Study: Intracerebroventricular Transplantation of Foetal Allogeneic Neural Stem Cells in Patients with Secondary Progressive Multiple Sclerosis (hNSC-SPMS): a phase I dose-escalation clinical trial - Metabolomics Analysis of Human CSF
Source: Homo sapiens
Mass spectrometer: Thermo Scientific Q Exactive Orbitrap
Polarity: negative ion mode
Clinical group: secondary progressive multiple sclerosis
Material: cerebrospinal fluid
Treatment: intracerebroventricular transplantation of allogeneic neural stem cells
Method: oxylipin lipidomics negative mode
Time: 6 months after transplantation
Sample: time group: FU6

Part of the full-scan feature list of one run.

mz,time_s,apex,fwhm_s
228.089,112,2.7e4,24
256.121,112,2.6e4,36
242.105,112,2.6e4,30
165.055,112,2.5e4,6
169.050,112,2.3e4,23
210.078,112,2.3e4,9
225.007,112,2.3e5,4
205.109,112,1.1e5,62
190.098,112,8.7e4,69
202.098,112,6.2e4,64
119.060,112,5.5e4,70
186.078,112,5.1e4,27
244.120,112,3.6e4,27
218.104,112,3.2e4,30
135.067,112,3.1e4,62
199.062,112,2.4e4,23
190.949,112,2.4e4,28
258.136,112,2.3e4,16
214.098,112,2.3e4,9
124.050,112,1.8e5,68
215.093,112,7.9e4,81
232.120,112,3.2e4,43
226.007,112,3.0e4,2
227.004,112,2.5e4,2
229.109,113,7.3e4,68
259.120,113,3.5e4,36
183.067,113,2.9e4,33
174.886,113,2.1e4,46
191.093,113,1.1e5,64
133.051,113,1.0e5,32
204.114,113,4.9e4,65
165.077,113,4.2e4,35
193.109,113,3.7e4,65
219.125,113,3.3e4,63
200.093,113,3.0e4,26
114.933,114,9.3e4,133
224.031,114,6.9e4,4
118.050,114,5.1e4,70
231.125,114,4.5e4,36
154.098,114,4.2e4,66
207.125,114,2.2e4,9
160.062,114,2.1e4,2
117.927,114,3.2e5,155
255.088,114,2.8e4,6
236.140,115,4.7e4,67
176.092,115,4.0e4,64
213.077,115,3.0e4,53
275.152,115,2.7e4,57
263.152,115,2.2e4,15
180.923,115,2.2e4,7
118.932,116,3.0e4,95
157.086,116,1.7e5,9
225.074,116,2.8e4,5
243.018,117,7.4e4,3
191.947,117,4.8e4,119
152.967,117,2.7e4,2
174.863,118,2.7e4,42
187.941,118,2.5e4,130
387.167,119,2.0e4,3
316.948,120,2.1e4,20
116.795,120,2.0e4,3
230.956,120,2.0e4,13
260.916,120,2.0e4,22
155.107,121,3.3e4,20
327.974,121,2.1e4,11
199.097,122,5.8e4,38
216.853,122,4.6e4,95
345.156,122,4.5e4,4
144.922,122,5.1e4,116
397.889,122,2.2e4,22
136.893,123,4.2e4,76
165.019,123,4.9e4,34
288.089,123,3.1e4,3
144.045,124,3.4e4,130
141.055,124,2.3e4,118
224.093,124,2.3e4,21
118.926,124,7.7e4,3
127.039,124,3.7e4,94
226.997,124,3.2e4,72
297.134,124,5.7e4,6
273.098,124,3.8e4,24
323.885,124,2.4e4,83
239.091,124,2.1e4,11
154.927,124,2.1e4,35
343.140,125,4.8e4,5
155.143,126,3.3e4,4
169.050,126,2.0e4,21
178.993,126,2.0e4,11
255.087,126,2.6e4,10
155.070,126,2.8e4,69
169.086,127,3.4e4,60
417.177,127,2.1e4,4
167.070,127,2.0e4,50
249.978,127,1.2e5,9
236.912,127,2.2e4,14
127.075,127,2.0e4,31
261.135,128,4.1e4,49
285.135,128,2.6e4,29
269.103,128,2.0e4,11
281.969,129,6.2e4,7
